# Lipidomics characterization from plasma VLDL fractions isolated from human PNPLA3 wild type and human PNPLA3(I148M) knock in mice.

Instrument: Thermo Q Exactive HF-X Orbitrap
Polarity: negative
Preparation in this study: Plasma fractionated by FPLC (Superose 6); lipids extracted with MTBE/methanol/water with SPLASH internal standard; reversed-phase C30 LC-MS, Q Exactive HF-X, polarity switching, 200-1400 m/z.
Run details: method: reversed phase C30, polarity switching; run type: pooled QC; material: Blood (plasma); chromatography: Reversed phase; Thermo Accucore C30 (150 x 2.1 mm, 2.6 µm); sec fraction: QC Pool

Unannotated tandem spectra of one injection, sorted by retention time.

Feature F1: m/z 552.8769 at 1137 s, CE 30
- s [>33%]: 537.4698 522.5321 213.1182 213.1057 91.0209 59.0128
- m [8-33%]: 474.1390 305.8459 139.0756 78.8840 74.0794

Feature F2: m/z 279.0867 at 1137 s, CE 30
- s [>33%]: 128.0092
- m [8-33%]: 232.9246
- w [<8%]: 243.1093 215.1143

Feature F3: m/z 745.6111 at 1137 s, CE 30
- s [>33%]: 699.6039 646.6414 622.3220 314.7300 162.2095 128.0091 84.9115 62.9744 61.9871 57.9410

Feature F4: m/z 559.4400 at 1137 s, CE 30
- s [>33%]: 435.2847 398.4098 345.6653 288.2448 150.9880 85.0848

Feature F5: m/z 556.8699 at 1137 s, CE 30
- s [>33%]: 536.4959 93.0166 91.0209
- m [8-33%]: 521.9841 464.4554 326.7590 105.9330

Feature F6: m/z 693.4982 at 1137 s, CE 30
- s [>33%]: 150.9880 91.0210
- m [8-33%]: 387.3522 267.0772 250.9764 244.0539 235.1343 162.2045 154.1727 61.9873 54.0258

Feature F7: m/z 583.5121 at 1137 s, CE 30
- s [>33%]: 491.4831 93.0167 91.0210
- m [8-33%]: 570.8065 567.1473 563.5253 441.4680 381.9467 377.7820 352.9449 292.2098 128.1552 117.1514 115.0442 108.0756 101.0786 91.0673 88.0627

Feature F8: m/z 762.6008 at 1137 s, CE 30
- s [>33%]: 61.9873

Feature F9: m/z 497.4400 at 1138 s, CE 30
- s [>33%]: 481.4089 210.2608 91.0210
- m [8-33%]: 93.0002 75.0076 59.0127
- w [<8%]: 469.0645 392.8286 347.3002 253.1291 244.7818 229.8657 135.9314 134.1473 99.9499 90.0598 82.8860

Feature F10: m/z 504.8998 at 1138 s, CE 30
- s [>33%]: 473.1561 230.1995 128.0091 70.9204 61.9919

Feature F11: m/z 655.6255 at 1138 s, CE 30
- s [>33%]: 502.1760 446.3053 442.5363 245.8955 173.9540 150.9092 91.0208 55.0142 52.0154

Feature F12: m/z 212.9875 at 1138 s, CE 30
- s [>33%]: 128.0092
- m [8-33%]: 168.9888
- w [<8%]: 118.9231

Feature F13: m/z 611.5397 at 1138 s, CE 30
- s [>33%]: 210.2649 93.0166 91.0209
- m [8-33%]: 591.5519 519.5134 389.0870 192.7897 52.9322

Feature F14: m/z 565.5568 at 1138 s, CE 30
- s [>33%]: 565.5558 535.5465 59.0127
- m [8-33%]: 91.0210
- w [<8%]: 562.7527 497.4592 452.4126 420.4483 407.2402 162.1994 134.9778 73.0285

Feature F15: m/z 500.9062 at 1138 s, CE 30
- s [>33%]: 210.8180 210.8051
- m [8-33%]: 483.3871 480.3042 431.8623 326.8590 307.7760 300.8152 210.8246 208.7545 162.2072 103.1108 93.0167 81.0622 77.0148 75.0707 58.0041

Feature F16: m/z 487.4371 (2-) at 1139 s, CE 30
- s [>33%]: 302.6084 214.6019 214.5911 210.8008 210.7978
- m [8-33%]: 799.7947 659.1418 529.0196 473.0309 468.1949 467.3713 302.5923 210.8199 210.7813 173.1743 169.5935 162.1221 139.2484 133.6372 131.1145 129.6888 113.1327 76.2217 74.1412

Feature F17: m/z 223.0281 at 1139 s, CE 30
- s [>33%]: 223.0281
- w [<8%]: 162.8928

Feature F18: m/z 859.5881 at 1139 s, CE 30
- s [>33%]: 158.9746 115.9197 100.9325
- w [<8%]: 747.9834 618.1141 526.5381 237.0312

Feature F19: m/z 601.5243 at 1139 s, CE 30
- s [>33%]: 571.5037 566.4072 504.4862 466.3203 340.2688 290.0105 245.7898 222.2725 198.1393 196.9990 158.1434 80.9804

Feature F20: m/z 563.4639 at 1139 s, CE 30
- s [>33%]: 495.4782 170.1182 163.8096 137.8710 59.0128
- m [8-33%]: 65.8862

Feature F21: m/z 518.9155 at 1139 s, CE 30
- s [>33%]: 385.1289 317.0129 278.0185 227.7920 191.9950 121.0555 118.9779 95.9222 86.0895

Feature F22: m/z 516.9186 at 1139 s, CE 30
- s [>33%]: 362.3248 195.1886 118.8366 71.0674 69.0894 51.0549

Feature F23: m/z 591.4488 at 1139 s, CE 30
- s [>33%]: 461.2010 450.2194 447.2847 404.8564 389.2511 382.8338 336.0754 321.0201 282.1580 238.8554 179.9617 177.1060 162.2006 150.8841 124.9960 89.9034 69.9802 64.9942 61.9871

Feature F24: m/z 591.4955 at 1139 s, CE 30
- s [>33%]: 523.5087 416.0515 257.3203 181.2168 162.8349 61.9872

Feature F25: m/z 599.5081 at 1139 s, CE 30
- s [>33%]: 175.1530 155.1129 150.8204 102.1339 86.1179 73.0865 66.9289

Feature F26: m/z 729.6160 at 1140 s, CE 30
- s [>33%]: 723.8934 683.6096 619.4764 464.1655 461.7017 445.0892 401.0024 322.8554 319.1996 267.1036 262.1653 246.1725 200.9586 55.9609

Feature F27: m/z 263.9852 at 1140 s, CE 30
- s [>33%]: 128.0092
- m [8-33%]: 211.9798
- w [<8%]: 195.9969 61.9873

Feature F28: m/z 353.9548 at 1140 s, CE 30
- s [>33%]: 217.9791
- m [8-33%]: 106.9854
- w [<8%]: 343.1439 285.9678 272.2101 55.0052

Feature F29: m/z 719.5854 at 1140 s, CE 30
- s [>33%]: 651.6329 638.8660 498.6816 398.3000 377.6767 223.0288 176.0516 112.9843 100.1096 91.0209 77.8971 61.9872

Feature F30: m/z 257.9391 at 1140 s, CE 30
- s [>33%]: 257.9390
- m [8-33%]: 128.0092
- w [<8%]: 171.9557 145.9409 133.9399 119.9323 56.9663 51.0412

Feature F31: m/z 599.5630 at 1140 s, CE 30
- s [>33%]: 411.2421 406.6991 348.0352 276.3223 126.8871 104.1133 99.0830 91.0209 69.9597 51.0711

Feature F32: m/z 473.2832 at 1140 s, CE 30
- s [>33%]: 473.2830
- w [<8%]: 339.3675 319.9068 212.7554

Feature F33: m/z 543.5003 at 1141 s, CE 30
- s [>33%]: 210.8217
- m [8-33%]: 473.2577 452.8398 223.9835 174.2253 162.0061 123.9479 91.0210
- w [<8%]: 233.0256

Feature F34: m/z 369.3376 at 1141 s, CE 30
- s [>33%]: 369.3377 311.1687 128.0091 59.0127
- m [8-33%]: 305.1775 201.1407 165.1150 141.1474 51.9939

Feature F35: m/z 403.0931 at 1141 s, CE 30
- s [>33%]: 158.9744 115.9196 100.9325
- m [8-33%]: 320.7312 278.3127 278.2733 192.9918 153.8556 140.0865 84.0815

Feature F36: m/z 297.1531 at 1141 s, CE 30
- s [>33%]: 297.1529
- m [8-33%]: 211.0303
- w [<8%]: 281.0159 264.9849 243.1830 232.9249 222.9657 160.9752 149.0086 128.8300 126.0362

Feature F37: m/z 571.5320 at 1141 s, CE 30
- s [>33%]: 544.2393 544.1826 503.5306 453.6868 401.9469 277.0240 258.8945 211.0416 150.8722 139.1839 91.0211 67.9489 62.9756 61.9795

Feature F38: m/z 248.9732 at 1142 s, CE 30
- s [>33%]: 248.9731
- w [<8%]: 154.9730 112.9846

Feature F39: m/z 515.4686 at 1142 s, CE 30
- s [>33%]: 210.8367 210.8240
- m [8-33%]: 366.3747 311.1696 281.2175 133.9262 131.0298 110.1483 77.0332 70.8975

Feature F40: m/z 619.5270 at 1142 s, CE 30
- s [>33%]: 605.2404 551.5399 526.0140 497.1684 422.9616 273.2497 259.9077 107.0959 89.9739 73.8756 69.0885 64.0040 61.9872 59.0127

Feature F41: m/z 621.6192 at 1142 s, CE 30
- s [>33%]: 621.6203 212.2574 59.0127
- m [8-33%]: 591.6086 537.4731 242.9682 212.2703 210.1555 150.9884 106.9071 91.0210 73.0568

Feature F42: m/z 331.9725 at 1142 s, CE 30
- s [>33%]: 217.9793 128.0091
- m [8-33%]: 195.9847 112.9844
- w [<8%]: 285.9675 259.8246 236.0961

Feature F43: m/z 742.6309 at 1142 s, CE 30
- s [>33%]: 61.9872
- w [<8%]: 572.8702 222.1641 204.0465 117.1568 90.9813 56.8974

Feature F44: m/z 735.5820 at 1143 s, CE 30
- s [>33%]: 526.0861 495.8334 233.9543 162.2029

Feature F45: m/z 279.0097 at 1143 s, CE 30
- s [>33%]: 128.0092
- m [8-33%]: 232.9246
- w [<8%]: 215.1146

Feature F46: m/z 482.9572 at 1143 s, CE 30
- s [>33%]: 467.3925 91.0209 59.0127
- m [8-33%]: 463.0639 409.0236 393.4124 305.6991 154.8547 126.0894 75.0075

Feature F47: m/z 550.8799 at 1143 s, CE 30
- s [>33%]: 521.5319 59.0127
- m [8-33%]: 262.9191 219.2452 199.0920 194.0388 81.9239 51.9010

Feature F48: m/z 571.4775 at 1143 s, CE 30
- s [>33%]: 532.2936 500.5967 354.9451 306.3342 238.1977 205.2278 203.1195 190.7787 140.0191 125.9519 98.8705 91.0209 58.9743

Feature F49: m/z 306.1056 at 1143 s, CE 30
- s [>33%]: 61.9872
- m [8-33%]: 199.2208 172.9107 102.9556 79.0231 63.0343
- w [<8%]: 55.9324

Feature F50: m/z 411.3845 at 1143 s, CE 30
- s [>33%]: 411.3843 59.0127
- m [8-33%]: 381.3737
- w [<8%]: 395.9625 387.9966 365.3797 312.8232 188.1659

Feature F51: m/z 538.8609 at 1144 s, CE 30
- s [>33%]: 508.5188 91.0210 59.0127
- m [8-33%]: 523.4530 436.9654 436.9304 436.8668 235.0474 93.0004
